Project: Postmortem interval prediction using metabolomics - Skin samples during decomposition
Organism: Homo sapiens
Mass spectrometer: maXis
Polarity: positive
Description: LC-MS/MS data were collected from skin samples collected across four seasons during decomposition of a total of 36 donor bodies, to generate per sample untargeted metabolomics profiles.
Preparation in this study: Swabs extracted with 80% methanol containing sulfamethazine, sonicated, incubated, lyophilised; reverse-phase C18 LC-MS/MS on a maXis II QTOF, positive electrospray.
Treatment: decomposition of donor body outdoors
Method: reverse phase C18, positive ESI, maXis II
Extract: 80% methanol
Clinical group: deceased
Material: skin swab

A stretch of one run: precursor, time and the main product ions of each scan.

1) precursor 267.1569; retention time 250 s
major, >30% at m/z 267.1544.
minor, <10% at m/z 123.1195	129.0611	141.0887	167.0804	179.0183	196.1150	208.1116	209.1265	213.1435	223.1354	243.0642	249.1708	251.2079.

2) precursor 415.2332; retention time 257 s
major, >30% at m/z 261.1089	415.2336.
moderate, 10-30% at m/z 189.0817	189.1073	227.1294	259.0910	413.2817.
minor, <10% at m/z 107.0835	191.0812	230.1020	254.2204	262.1063	379.2060	398.2005.

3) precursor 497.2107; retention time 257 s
major, >30% at m/z 259.0945	261.1104.
moderate, 10-30% at m/z 260.0979.
minor, <10% at m/z 261.0270	262.0898	262.1153.

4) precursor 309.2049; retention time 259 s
major, >30% at m/z 91.0539	159.1021	163.0435	165.0359	169.1283	261.0495	275.2171	277.0365	291.1588	291.2016	292.1883	293.2189	307.1400	307.1926.

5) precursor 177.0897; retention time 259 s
major, >30% at m/z 177.0877.

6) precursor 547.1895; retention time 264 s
major, >30% at m/z 337.1036.
moderate, 10-30% at m/z 233.0815	338.1031.
minor, <10% at m/z 261.1068	293.1816	307.1439	339.1182	545.3107	545.3561.

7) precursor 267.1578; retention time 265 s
major, >30% at m/z 267.1548.
moderate, 10-30% at m/z 179.0775.
minor, <10% at m/z 101.0592	109.1028	111.0838	113.0277	115.0662	135.0561	143.0624	155.1028	209.1137	235.0851	249.1563	249.2028.

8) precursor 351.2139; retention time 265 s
major, >30% at m/z 351.2114.
moderate, 10-30% at m/z 349.1956.
minor, <10% at m/z 100.0453	148.0662	165.0720	167.0597	173.1308	191.1134	211.0887	252.1272	304.1850	315.0256	315.1649	327.1548.

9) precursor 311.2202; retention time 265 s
major, >30% at m/z 97.0984	99.0444	275.1958	293.2065	294.2087.
moderate, 10-30% at m/z 96.0846	122.0897	157.0971	182.0853	249.1185	291.1906	294.1796	295.1686	295.2078.

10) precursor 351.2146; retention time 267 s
major, >30% at m/z 351.2125.
moderate, 10-30% at m/z 349.1988.
minor, <10% at m/z 83.0540	99.0301	220.1535	231.1984	249.1399	259.1984	265.1623	279.1744	293.2073	309.2101	331.1778	333.1747.

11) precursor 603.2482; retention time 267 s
major, >30% at m/z 261.1089	365.1367.
moderate, 10-30% at m/z 337.1034	366.1430.
minor, <10% at m/z 103.0763	234.0687	261.0693	262.1017	277.1548	289.1189	364.2125	365.2014	391.1687	583.3882.

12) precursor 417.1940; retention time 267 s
major, >30% at m/z 130.1200	154.1172	184.1634	188.1167	188.1283	231.1307	233.0757	261.1091	301.0964	302.1850	381.2419	402.2498	415.2105	417.1965.
